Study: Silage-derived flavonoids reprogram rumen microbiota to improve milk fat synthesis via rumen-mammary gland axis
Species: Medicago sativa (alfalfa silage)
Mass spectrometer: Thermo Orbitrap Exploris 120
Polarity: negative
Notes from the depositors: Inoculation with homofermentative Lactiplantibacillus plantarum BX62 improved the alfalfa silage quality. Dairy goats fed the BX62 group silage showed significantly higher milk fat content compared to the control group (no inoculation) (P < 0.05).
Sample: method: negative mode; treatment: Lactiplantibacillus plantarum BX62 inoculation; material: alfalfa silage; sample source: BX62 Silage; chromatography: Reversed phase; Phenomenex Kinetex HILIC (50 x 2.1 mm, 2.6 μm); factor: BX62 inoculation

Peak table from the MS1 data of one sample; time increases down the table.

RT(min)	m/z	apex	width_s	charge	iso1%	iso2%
4.01	880.9454	1.0e6	3	-	-	-
4.01	183.1019	9.7e5	3	-	-	-
4.01	315.0864	9.5e5	3	-	-	-
4.01	371.2426	7.4e6	4	1	24	-
4.01	550.2507	4.9e6	5	2	68	-
4.01	343.1666	4.5e6	3	1	25	36
4.01	387.2374	3.3e6	3	1	25	-
4.01	423.2737	2.3e6	3	1	28	-
4.01	498.2454	1.9e6	6	2	56	-
4.01	459.1854	1.1e6	5	-	-	-
4.01	707.8826	9.8e5	4	-	-	-
4.02	370.1855	1.7e6	3	-	-	-
4.02	421.1157	1.1e6	5	-	-	-
4.02	809.9315	1.0e6	3	-	-	-
4.03	491.7211	4.2e6	5	-	-	-
4.03	751.3884	3.8e6	5	1	40	14
4.03	295.0237	3.0e6	3	1	24	-
4.03	299.1853	3.0e6	3	-	-	-
4.03	73.7090	1.3e6	3	-	-	-
4.03	169.0652	1.2e6	3	-	-	-
4.03	313.0707	1.1e6	3	-	-	-
4.03	340.2115	6.8e6	3	1	19	-
4.03	239.1643	5.4e6	4	1	13	-
4.03	489.2666	2.2e6	3	2	64	-
4.03	475.2250	1.7e6	5	2	56	-
4.03	630.4357	1.1e6	3	-	-	-
4.03	411.1468	9.9e5	3	-	-	-
4.04	631.3252	1.3e6	2	-	-	-
4.04	694.3373	1.3e6	2	2	65	-
4.04	299.1488	1.1e6	4	-	-	-
4.05	326.2325	3.4e6	3	1	22	-
4.05	400.3054	1.8e6	3	-	-	-
4.05	337.2373	1.3e6	5	-	-	-
4.05	475.2681	1.2e6	9	1	30	-
4.05	493.1493	1.1e6	5	-	-	-
4.05	809.4314	5.3e6	7	1	50	-
4.05	297.2060	4.8e6	4	1	19	-
4.05	394.2428	1.4e6	3	-	-	-
4.05	442.3170	1.4e6	4	1	31	-
4.05	461.1107	1.4e6	5	-	-	-
4.05	359.6789	1.3e6	19	-	-	-
4.05	627.3075	1.1e6	3	2	96	-
4.06	763.3520	6.3e6	29	1	43	-
4.06	367.1053	5.0e6	6	-	-	-
4.06	349.2135	3.1e6	4	1	22	-
4.06	367.2245	1.9e6	3	-	-	-
4.06	517.3157	1.2e6	3	-	-	-
4.06	557.2366	1.1e6	4	2	69	-
4.06	266.0208	9.7e5	2	-	-	-
4.07	257.0810	1.8e6	3	-	-	-
4.07	463.2302	1.3e6	6	-	-	-
4.07	285.1695	1.0e6	7	-	-	-
4.07	211.1331	5.1e6	3	1	13	-
4.07	243.1592	1.6e6	3	-	-	-
4.07	357.2087	9.7e5	8	-	-	-
4.08	143.1071	3.2e6	3	-	-	-
4.08	141.0161	2.9e6	26	-	-	-
4.08	939.4553	2.4e6	5	1	58	-
4.08	273.0759	2.4e6	5	1	19	-
4.08	343.2475	1.6e6	8	-	-	-
4.08	287.1643	1.4e6	3	-	-	-
4.08	427.7339	1.2e6	5	2	43	-
4.09	682.4153	5.8e6	3	1	39	11
4.09	121.0289	2.1e6	15	-	-	-
4.09	355.2476	5.4e6	10	1	22	-
4.09	342.2271	4.9e6	3	1	18	-
4.09	709.4509	3.8e6	3	1	43	-
4.09	381.1588	3.2e6	7	-	-	-
4.09	403.2691	2.7e6	4	1	25	-
4.09	408.1778	2.0e6	7	-	-	-
4.09	533.3831	1.5e6	3	1	37	-
4.09	434.3013	1.5e6	4	-	-	-
4.09	929.6336	1.1e6	3	1	64	-
4.09	535.2652	1.0e6	5	2	65	-
4.09	527.2297	9.9e5	6	-	-	-
4.10	269.0809	6.6e6	4	1	19	-
4.10	360.2167	3.1e6	4	1	22	-
4.10	374.1957	2.9e6	4	1	25	-
4.10	418.1910	2.0e6	5	2	57	-
4.10	794.4437	1.9e6	3	2	111	-
4.10	376.3056	1.5e6	4	-	-	-
4.10	371.1334	1.3e6	6	-	-	-
4.10	639.3360	1.2e6	4	-	-	-
4.10	273.1696	1.1e6	5	-	-	-
4.10	273.1485	1.0e6	2	-	-	-
4.10	419.2752	9.7e5	2	-	-	-
4.11	311.2125	2.5e6	2	-	-	-
4.11	237.1487	2.0e6	6	-	-	-
4.11	447.2373	2.0e6	6	-	-	-
4.11	392.2554	1.7e6	2	-	-	-
4.11	411.2365	1.6e6	5	-	-	-
4.11	245.1748	1.2e6	3	-	-	-
4.11	661.3573	4.3e6	4	-	-	-
4.11	695.3991	1.6e6	4	1	41	-
4.11	543.2758	1.4e6	4	-	-	-
4.11	423.2367	1.4e6	5	-	-	-
4.11	155.1071	1.3e6	3	-	-	-
4.11	581.2874	1.3e6	6	1	31	-
4.11	797.4668	1.0e6	6	1	47	-
4.11	837.3856	9.8e5	5	-	-	-
4.12	571.3393	2.3e6	3	1	28	-
4.12	598.3582	1.4e6	3	-	-	-
4.12	728.4054	1.4e6	3	2	91	-
4.12	542.2718	4.4e6	4	2	60	-
4.12	969.9685	3.1e6	3	2	168	-
4.12	662.3598	3.0e6	4	-	-	-
4.12	381.2268	2.1e6	7	1	25	-
4.12	457.1749	1.8e6	4	-	-	-
4.12	595.3831	1.1e6	2	-	-	-
4.13	793.3987	6.7e6	4	1	44	18
4.13	468.3252	5.2e6	4	1	30	-
4.13	249.1486	5.1e6	3	1	17	-
4.13	474.2841	3.8e6	5	1	33	-
4.13	353.1955	2.7e6	11	1	24	-
4.13	377.2091	2.3e6	3	-	-	-
4.13	72.6034	2.1e6	1	-	-	-
4.13	467.2271	1.8e6	5	-	-	-
4.13	881.4334	1.6e6	3	2	82	-
4.13	333.1331	1.5e6	5	-	-	-
4.13	662.8587	1.1e6	2	-	-	-
4.13	481.2349	1.0e6	4	-	-	-
4.14	391.2241	3.4e6	4	-	-	-
4.14	473.2165	1.5e6	3	-	-	-
4.14	267.1592	3.1e6	3	1	17	-
4.14	241.1800	3.0e6	3	-	-	-
4.14	425.2896	2.0e6	6	1	28	-
4.15	529.3651	6.7e6	3	1	37	-
4.15	556.3837	3.0e6	3	1	34	-
4.15	896.4395	2.3e6	3	2	92	-
4.15	583.4195	1.8e6	3	1	45	-
4.15	239.0916	1.2e6	5	-	-	-
4.15	499.7546	1.1e6	8	-	-	-
4.15	1013.4907	1.0e6	8	1	79	-
4.15	349.1102	1.0e6	3	-	-	-
4.16	531.3668	7.5e6	5	1	38	8
4.16	549.3781	7.3e6	4	1	39	-
4.16	489.3572	4.3e6	5	1	38	-
4.16	376.2113	4.0e6	3	-	-	-
4.16	295.1903	3.9e6	3	1	17	-
4.16	135.0082	2.1e6	3	-	-	-
4.16	383.1558	2.0e6	8	-	-	-
4.16	167.1070	1.5e6	3	-	-	-
4.16	372.2296	1.4e6	5	-	-	-
4.16	439.2683	1.3e6	5	-	-	-
4.16	424.3051	1.2e6	5	-	-	-
4.16	808.4036	1.0e6	2	2	74	-
4.16	396.2738	9.9e5	5	-	-	-
4.16	591.3883	5.4e6	5	1	37	8
4.16	72.6036	3.7e6	3	-	-	-
4.16	505.2351	2.8e6	6	2	57	-
4.16	339.2162	2.7e6	4	-	-	-
4.16	803.6015	1.9e6	4	1	59	-
4.16	72.7151	1.3e6	4	-	-	-
4.16	501.0694	1.3e6	6	-	-	-
4.16	395.1366	1.3e6	5	-	-	-
4.16	599.2971	1.1e6	18	-	-	-
4.17	236.1047	3.2e6	3	-	-	-
4.17	349.2135	2.6e6	5	1	19	-
4.17	221.1538	2.3e6	3	-	-	-
4.17	253.1434	2.0e6	3	-	-	-
4.17	271.1904	1.4e6	4	-	-	-
4.17	329.1511	1.2e6	3	-	-	-
4.17	233.1537	1.2e6	4	-	-	-
4.17	725.4460	1.1e6	4	-	-	-
4.17	442.3160	9.8e5	5	-	-	-
4.18	1043.5024	7.5e6	6	1	65	19
4.18	823.9108	2.6e6	3	1	25	-
4.18	235.0966	2.3e6	6	-	-	-
4.18	641.4018	1.9e6	4	1	42	-
4.18	603.3884	1.9e6	3	1	41	-
4.18	367.1638	1.1e6	5	-	-	-
4.18	449.2160	1.0e6	3	-	-	-
4.18	391.2086	3.6e6	6	1	22	-
4.18	372.2012	2.5e6	5	-	-	-
4.18	639.4450	1.2e6	3	-	-	-
4.18	394.1826	9.8e5	4	-	-	-
4.18	1011.4771	9.7e5	5	-	-	-
4.19	251.1643	7.2e6	4	1	14	-
4.19	453.1782	2.2e6	7	-	-	-
4.19	197.1175	2.2e6	5	-	-	-
4.19	499.2523	2.1e6	7	-	-	-
4.19	273.2060	1.7e6	6	-	-	-
4.19	209.1538	1.6e6	3	-	-	-
4.19	351.2159	1.6e6	6	-	-	-
4.19	513.2310	1.3e6	7	2	68	-
4.19	605.4036	1.3e6	3	-	-	-
4.19	463.0895	1.2e6	6	-	-	-
4.19	223.1693	1.0e6	4	-	-	-
4.19	427.1262	9.6e5	6	-	-	-
4.19	253.1799	7.0e6	4	1	16	-
4.19	643.4170	1.8e6	3	1	46	-
4.19	215.1643	1.5e6	3	-	-	-
4.19	421.2190	1.5e6	5	-	-	-
4.19	801.5860	1.1e6	4	-	-	-
4.19	645.4321	1.1e6	3	-	-	-
4.20	1057.4818	6.3e6	6	1	58	26
4.20	735.3935	5.9e6	6	1	47	15
4.20	339.1799	2.8e6	5	1	18	-
4.20	374.2163	2.8e6	4	1	25	-
4.20	691.4038	2.1e6	6	1	42	-
